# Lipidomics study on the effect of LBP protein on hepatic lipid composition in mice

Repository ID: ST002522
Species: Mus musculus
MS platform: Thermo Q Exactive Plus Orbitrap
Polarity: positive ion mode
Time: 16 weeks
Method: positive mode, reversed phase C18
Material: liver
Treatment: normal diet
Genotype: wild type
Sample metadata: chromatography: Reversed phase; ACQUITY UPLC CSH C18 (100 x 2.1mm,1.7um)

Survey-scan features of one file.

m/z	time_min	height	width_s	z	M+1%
782.501	7.31	8.4e4	10	-	-
878.574	7.34	3.4e5	7	1	55
608.469	7.34	1.4e5	7	1	39
442.356	7.36	2.6e5	5	-	-
830.558	7.38	1.5e5	8	1	46
1372.801	7.38	1.3e5	5	1	92
1394.783	7.38	1.2e5	5	1	53
786.511	7.38	1.0e5	7	-	-
854.558	7.38	6.6e4	22	-	-
826.540	7.40	2.2e5	8	1	49
440.871	7.43	7.9e4	126	-	-
362.928	7.45	8.9e4	138	-	-
300.897	7.45	5.7e4	186	-	-
778.542	7.52	8.5e5	7	1	49
755.545	7.52	2.6e5	8	1	26
800.523	7.52	8.9e4	5	-	-
1153.726	7.52	8.8e4	7	-	-
424.899	7.54	1.7e5	165	-	-
329.326	7.54	6.7e4	338	-	-
611.368	7.56	1.9e5	7	-	-
366.375	7.56	1.7e5	7	-	-
698.473	7.56	1.6e5	5	-	-
675.547	7.56	1.5e5	7	-	-
382.406	7.56	1.2e5	5	-	-
802.539	7.59	5.1e5	7	1	49
712.489	7.59	2.0e5	7	-	-
870.527	7.59	1.4e5	7	-	-
340.359	7.59	1.2e5	8	-	-
430.916	7.59	8.8e4	105	-	-
928.594	7.59	8.2e4	6	-	-
900.564	7.61	6.8e5	7	1	57
462.149	7.61	6.3e5	10	1	34
905.519	7.61	4.3e5	7	1	52
623.507	7.61	3.8e5	7	1	44
445.122	7.61	2.2e5	11	1	47
927.502	7.61	2.1e5	6	-	-
883.537	7.61	2.0e5	7	1	60
830.561	7.61	1.2e5	11	-	-
590.484	7.61	9.6e4	6	-	-
876.556	7.63	3.0e5	7	1	68
368.354	7.63	2.0e5	7	-	-
670.246	7.63	1.6e5	6	-	-
826.539	7.66	7.5e5	7	1	53
894.527	7.66	1.6e5	7	1	59
205.123	7.68	6.0e4	178	-	-
876.805	7.72	5.1e5	7	1	59
879.745	7.72	3.1e5	7	1	58
875.792	7.72	2.6e5	7	-	-
904.835	7.72	2.5e5	5	-	-
882.764	7.72	2.3e5	7	1	50
762.510	7.72	2.0e5	7	-	-
848.773	7.72	1.4e5	8	-	-
907.776	7.72	1.1e5	10	-	-
926.580	7.72	1.0e5	5	-	-
790.562	7.72	8.9e4	5	-	-
896.722	7.72	7.6e4	11	-	-
230.176	7.72	6.9e4	207	-	-
829.729	7.72	6.7e4	15	-	-
873.736	7.72	5.8e4	7	-	-
701.563	7.75	3.9e5	7	1	45
782.568	7.75	3.8e5	6	-	-
902.821	7.75	2.8e5	6	1	73
880.835	7.75	1.6e5	6	1	58
900.804	7.75	1.3e5	8	-	-
824.774	7.75	1.2e5	7	1	54
877.732	7.75	9.5e4	11	-	-
366.867	7.75	8.1e4	330	-	-
942.450	7.75	7.6e4	6	1	59
830.499	7.77	9.0e5	10	1	52
852.480	7.77	4.4e5	10	1	55
874.462	7.77	1.8e5	10	3	225
846.465	7.77	1.3e5	8	1	60
868.447	7.77	1.1e5	10	1	48
723.544	7.77	9.9e4	6	-	-
875.465	7.77	8.7e4	8	-	-
346.882	7.77	6.3e4	190	-	-
704.526	7.79	1.7e5	7	1	44
372.884	7.79	1.1e5	135	-	-
736.495	7.82	1.1e5	5	-	-
216.924	7.82	9.9e4	188	-	-
272.946	7.82	8.7e4	185	-	-
776.584	7.82	8.4e4	8	-	-
492.887	7.82	7.9e4	142	-	-
834.532	7.86	3.6e5	11	-	-
776.524	7.86	1.8e5	8	1	43
856.514	7.86	1.0e5	12	-	-
556.444	7.88	8.5e4	38	-	-
385.338	7.88	7.6e4	97	-	-
904.590	7.91	9.6e5	12	1	50
897.485	7.91	6.1e5	7	1	59
971.488	7.91	4.9e5	7	1	54
965.471	7.91	3.1e5	7	1	56
365.107	7.91	3.1e5	109	-	-
920.542	7.91	3.0e5	8	1	48
868.528	7.91	3.0e5	7	1	77
738.511	7.91	2.8e5	6	1	39
913.456	7.91	2.2e5	6	-	-
768.556	7.91	2.1e5	7	1	42
1039.476	7.91	1.6e5	7	-	-
981.441	7.91	1.6e5	6	-	-
